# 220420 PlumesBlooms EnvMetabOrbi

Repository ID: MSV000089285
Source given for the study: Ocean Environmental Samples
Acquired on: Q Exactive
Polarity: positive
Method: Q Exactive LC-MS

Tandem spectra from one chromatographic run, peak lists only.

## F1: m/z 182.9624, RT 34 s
113.9638: I = 13
116.9884: I = 15
132.0506: I = 4
134.9989: I = 100
142.0351: I = 7
144.9834: I = 14
153.0096: I = 30
160.0455: I = 11
162.9939: I = 72
172.9783: I = 34

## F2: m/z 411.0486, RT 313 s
119.0856: I = 24
151.0575: I = 39
209.0992: I = 36
241.1239: I = 22
330.1407: I = 25
376.1422: I = 45
376.1891: I = 27
393.1515: I = 25
394.1505: I = 39
411.0502: I = 100

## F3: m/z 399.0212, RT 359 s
95.0493: I = 9
119.0856: I = 14
318.1784: I = 11
339.0007: I = 16
346.1733: I = 14
364.1461: I = 17
364.1840: I = 18
382.1497: I = 11
382.2000: I = 10
399.0217: I = 100
